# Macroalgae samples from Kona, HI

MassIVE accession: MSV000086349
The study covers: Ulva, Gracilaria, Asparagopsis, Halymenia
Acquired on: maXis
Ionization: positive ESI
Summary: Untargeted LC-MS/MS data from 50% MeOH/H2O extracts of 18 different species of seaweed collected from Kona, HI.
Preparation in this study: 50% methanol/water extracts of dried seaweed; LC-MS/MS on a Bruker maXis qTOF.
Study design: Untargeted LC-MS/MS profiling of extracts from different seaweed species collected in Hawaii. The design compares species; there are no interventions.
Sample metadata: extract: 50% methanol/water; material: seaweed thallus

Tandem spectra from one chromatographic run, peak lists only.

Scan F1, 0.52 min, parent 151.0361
mz,intensity
82.0144,35
86.9930,98
87.9935,13
96.9886,17
100.0237,31
105.0036,99
106.0042,11
107.0004,11
110.0087,56
111.0094,16
118.0340,13
123.0140,29
128.0187,100
146.0295,25

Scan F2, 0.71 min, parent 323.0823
mz,intensity
129.0037,15
133.0341,55
145.0350,16
151.0444,19
155.0180,39
161.0290,100
162.0312,15
163.0283,18
173.0295,34
175.0447,51
187.0450,48
190.9895,22
217.0560,24
231.0341,24

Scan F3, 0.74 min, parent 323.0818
mz,intensity
133.0345,53
151.0462,20
155.0186,34
161.0299,100
162.9945,17
163.0253,18
173.0296,29
175.0455,40
187.0447,61
190.9891,51
192.9864,29
218.9838,18
231.0339,26
249.0305,25

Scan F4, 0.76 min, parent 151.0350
mz,intensity
82.0144,30
86.9928,100
87.9943,15
88.9898,14
96.9890,19
100.0245,41
105.0035,67
107.0019,9
110.0087,43
118.0340,14
123.0142,31
128.0183,76
129.0200,18
146.0292,28

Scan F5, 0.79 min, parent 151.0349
mz,intensity
82.0141,35
86.9932,100
87.9954,12
96.9887,28
100.0242,18
105.0036,55
107.0030,10
110.0091,41
118.0355,19
123.0140,21
125.0097,6
128.0194,73
129.0199,13
146.0301,31

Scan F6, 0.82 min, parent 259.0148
mz,intensity
98.9776,11
108.9616,18
126.9731,21
144.9831,13
153.0087,12
154.9679,46
162.9934,64
163.0431,14
163.9948,13
164.9911,16
172.9772,32
190.9894,100
191.9878,24
192.9860,17

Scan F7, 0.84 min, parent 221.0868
mz,intensity
86.9927,11
99.0301,15
115.0236,10
117.0396,18
127.0237,24
135.0497,29
145.0343,100
146.0360,12
147.0319,12
162.9944,11
163.0447,82
164.0473,8
165.0428,11
190.9900,7

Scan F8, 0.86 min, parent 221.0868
mz,intensity
86.9922,8
99.0291,13
105.0037,8
115.0247,6
117.0396,27
127.0235,31
133.0349,6
135.0497,29
145.0341,100
146.0360,11
147.0326,10
163.0448,84
164.0463,12
165.0429,9

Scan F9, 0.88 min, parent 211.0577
mz,intensity
99.0284,13
112.0506,15
116.9949,25
124.0859,16
135.0050,50
135.0506,10
136.0051,7
153.0154,100
155.0121,17
156.9738,8
162.9976,11
171.0259,22
174.9873,11
189.0350,22

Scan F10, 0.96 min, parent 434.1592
mz,intensity
126.0287,6
127.0328,56
136.0608,7
169.0504,23
170.0519,8
185.0984,100
186.1059,85
230.0955,15
231.0946,7
290.0107,6
390.1687,35
391.1784,8

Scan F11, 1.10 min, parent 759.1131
mz,intensity
121.0646,36
122.0680,3
138.0910,14
540.0058,2
622.0289,100
623.0311,14
624.0334,2

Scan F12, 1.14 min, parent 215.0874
mz,intensity
98.0448,40
114.0399,81
115.0402,11
116.0398,12
129.9949,17
132.0500,100
133.0516,13
134.0487,8
142.0344,17
150.0609,58
160.0460,49
162.0412,8
165.0499,12
178.0540,8

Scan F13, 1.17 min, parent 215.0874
mz,intensity
84.9599,10
98.0454,36
114.0399,91
129.9944,13
132.0502,100
133.0511,15
134.0491,17
142.0343,30
147.0374,13
150.0606,94
152.0574,14
160.0448,52
161.0479,12
178.0559,14

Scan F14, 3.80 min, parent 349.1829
mz,intensity
86.0966,9
129.1000,5
136.0627,16
155.1178,9
349.1837,100

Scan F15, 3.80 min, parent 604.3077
mz,intensity
127.0899,5
155.0809,15
212.1016,13
219.1472,12
244.1291,100
245.1292,11
247.1439,10
262.1231,6
269.1255,13
301.1503,18
340.1645,8
358.1698,12
505.2416,8
604.3094,16

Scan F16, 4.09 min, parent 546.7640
mz,intensity
120.0825,19
171.1124,18
173.0909,9
181.0986,15
198.0757,9
199.1072,8
219.1491,9
235.1077,100
236.1116,18
252.1341,10
263.1008,51
362.1710,12
384.1864,10
385.1692,20

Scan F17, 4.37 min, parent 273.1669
mz,intensity
93.0700,5
271.1518,16
273.1674,100

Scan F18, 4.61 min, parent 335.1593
mz,intensity
117.0701,3
122.0587,10
129.1024,4
136.0755,39
137.0768,8
143.0858,3
164.0702,100
165.0747,7
182.0822,14

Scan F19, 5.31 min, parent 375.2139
mz,intensity
109.1005,5
129.1009,6
355.1869,9
357.1995,8
373.1984,27
375.2134,100

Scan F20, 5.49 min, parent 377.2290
mz,intensity
83.0861,4
104.9669,11
122.9794,6
331.1961,5
357.1723,5
357.2013,8
359.1919,9
375.2148,41
377.2265,100

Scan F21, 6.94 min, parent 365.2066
mz,intensity
90.9780,16
116.9916,14
171.0379,12
194.1291,11
347.1944,35
347.2617,49
348.2628,23
365.2058,100

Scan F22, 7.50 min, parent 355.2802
mz,intensity
105.0695,7
115.0572,7
117.0703,8
119.0852,6
133.1004,10
155.0833,10
159.1140,8
169.1024,11
171.1142,7
183.1157,7
185.1349,7
197.1281,6
299.2023,12
355.2809,100

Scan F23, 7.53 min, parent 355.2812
mz,intensity
79.0551,7
93.0692,6
105.0713,6
131.0862,6
133.1006,7
135.1165,10
145.0997,7
147.0822,5
147.1178,6
169.1025,6
171.1158,5
215.1084,5
316.2258,7
355.2820,100

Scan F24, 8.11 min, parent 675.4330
mz,intensity
349.2116,100
350.2133,24
357.2042,9
359.2190,5
373.1980,6
377.2299,10
659.4280,3
673.4124,5
675.4270,14

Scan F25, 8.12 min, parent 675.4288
mz,intensity
323.1991,3
341.2012,4
349.2114,100
350.2178,19
351.2202,3
357.2030,8
358.2137,3
359.2203,8
371.1682,3
375.2139,11
377.2318,7
673.3719,3
673.4125,9
675.4233,13

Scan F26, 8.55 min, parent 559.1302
mz,intensity
184.8877,6
242.8463,3
357.0680,2
380.3167,2
559.1317,100

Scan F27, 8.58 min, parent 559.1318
mz,intensity
158.9623,4
184.8867,7
242.8495,4
244.8446,3
377.2027,3
559.1301,100

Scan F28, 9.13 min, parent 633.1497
mz,intensity
184.8882,2
357.0674,3
633.1495,100

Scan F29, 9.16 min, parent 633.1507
mz,intensity
184.8883,2
633.1505,100

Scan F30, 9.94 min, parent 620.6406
mz,intensity
125.9910,6
284.8126,6
331.9543,9
351.9622,11
393.9703,21
413.9743,11
415.9727,12
455.9875,15
457.9824,6
475.9934,21
477.9905,37
540.0061,100
541.0055,10
558.0157,36

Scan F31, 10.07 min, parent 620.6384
mz,intensity
284.8153,7
287.9455,7
331.9516,11
351.9565,8
393.9694,18
413.9784,13
415.9722,10
455.9894,15
457.9850,6
475.9926,19
477.9894,31
540.0074,100
541.0084,10
558.0181,27

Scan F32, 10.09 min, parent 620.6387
mz,intensity
289.9434,8
329.9554,7
331.9534,13
351.9574,11
353.9536,8
393.9710,30
413.9798,13
415.9722,18
455.9863,22
475.9943,24
477.9895,40
540.0069,100
541.0107,12
558.0146,28

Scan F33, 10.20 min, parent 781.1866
mz,intensity
216.9264,2
223.0663,2
284.8135,2
342.7720,4
344.7654,1
347.0955,2
356.0662,2
357.0674,2
361.0251,1
400.7302,2
781.1884,100

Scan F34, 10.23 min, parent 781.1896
mz,intensity
80.9474,2
107.9688,2
184.8906,1
190.9030,2
223.0635,2
281.0456,1
284.8144,5
299.0644,1
342.7734,4
355.0674,1
356.0657,2
357.0697,2
400.7375,1
781.1880,100

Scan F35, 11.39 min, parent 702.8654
mz,intensity
90.9772,7
132.9862,2
158.9642,28
200.9534,4
216.9263,4
226.9512,100
227.9525,4
228.9525,2
294.9415,5
298.0246,3
362.9262,14
430.9153,6

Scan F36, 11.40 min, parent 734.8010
mz,intensity
90.9761,9
158.9634,29
159.9650,3
226.9511,100
227.9545,4
294.9388,4
362.9243,15
430.9153,3
673.5057,3
691.5078,4

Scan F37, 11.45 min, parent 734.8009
mz,intensity
90.9771,9
158.9640,26
159.9660,2
226.9510,100
227.9561,4
270.9760,3
294.9382,5
362.9259,16
430.9124,4
692.5112,2

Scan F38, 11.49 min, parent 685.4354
mz,intensity
90.9768,1
135.0013,1
158.9627,2
175.0365,1
176.0653,1
216.9229,4
218.9188,1
226.9508,5
243.9413,1
362.9265,1
685.4366,100

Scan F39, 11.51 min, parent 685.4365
mz,intensity
90.9783,1
158.9630,1
216.9227,2
226.9508,3
685.4369,100

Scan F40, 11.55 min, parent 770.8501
mz,intensity
90.9774,7
158.9641,25
200.9507,5
216.9208,2
226.9511,100
227.9544,4
294.9378,10
362.9247,21
430.9119,11

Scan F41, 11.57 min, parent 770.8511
mz,intensity
90.9768,3
158.9640,20
216.9209,3
226.9514,100
227.9538,5
228.9557,3
294.9390,5
362.9262,20
430.9146,11

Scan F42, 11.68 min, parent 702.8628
mz,intensity
90.9764,5
158.9633,27
200.9543,3
226.9512,100
227.9545,5
294.9417,4
362.9250,14
430.9142,6

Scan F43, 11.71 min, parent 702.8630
mz,intensity
90.9764,3
158.9635,20
226.9512,100
227.9545,4
294.9386,6
362.9253,12
430.9142,5

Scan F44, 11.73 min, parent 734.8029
mz,intensity
90.9765,8
158.9639,25
226.9515,100
227.9547,3
294.9398,7
362.9245,16
430.9130,7
673.4964,3
691.5088,5

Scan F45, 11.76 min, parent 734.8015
mz,intensity
90.9766,6
158.9633,27
200.9533,3
226.9513,100
227.9520,3
294.9393,7
362.9283,15
430.9150,5
673.4971,3
691.5116,6

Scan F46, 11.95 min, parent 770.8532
mz,intensity
90.9767,6
158.9639,22
226.9516,100
227.9543,4
294.9397,7
362.9262,20
430.9120,11
498.9051,3

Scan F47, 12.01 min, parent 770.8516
mz,intensity
90.9771,5
158.9643,17
226.9513,100
227.9539,4
294.9378,7
362.9273,26
430.9139,13
498.8984,3

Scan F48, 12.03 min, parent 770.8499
mz,intensity
90.9769,6
158.9637,22
226.9509,100
227.9537,3
294.9392,5
362.9268,25
363.9273,2
430.9146,14
498.9034,3

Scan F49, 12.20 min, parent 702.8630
mz,intensity
90.9770,6
158.9636,26
226.9508,100
227.9545,4
294.9387,5
362.9253,16
430.9112,5

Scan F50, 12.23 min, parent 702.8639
mz,intensity
90.9768,6
158.9638,26
226.9513,100
227.9554,4
294.9395,5
362.9253,16
430.9113,5

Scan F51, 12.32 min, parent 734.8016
mz,intensity
90.9772,8
158.9633,32
226.9503,100
227.9543,5
228.9550,3
294.9402,6
362.9252,15
430.9121,5
673.5001,2
691.5107,3
692.5088,2

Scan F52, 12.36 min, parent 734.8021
mz,intensity
90.9762,8
158.9640,30
200.9496,3
216.9207,4
226.9507,100
227.9550,4
294.9373,7
336.9298,2
362.9254,15
430.9111,9
673.5000,4
691.5129,3
692.5093,3

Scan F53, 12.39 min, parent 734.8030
mz,intensity
90.9789,5
158.9639,29
200.9503,7
216.9229,4
226.9513,100
227.9523,3
228.9557,4
294.9364,5
362.9251,13
430.9118,5
691.5090,4

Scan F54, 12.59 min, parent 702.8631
mz,intensity
90.9771,6
158.9638,21
226.9514,100
227.9535,3
294.9382,5
362.9249,13
430.9138,5
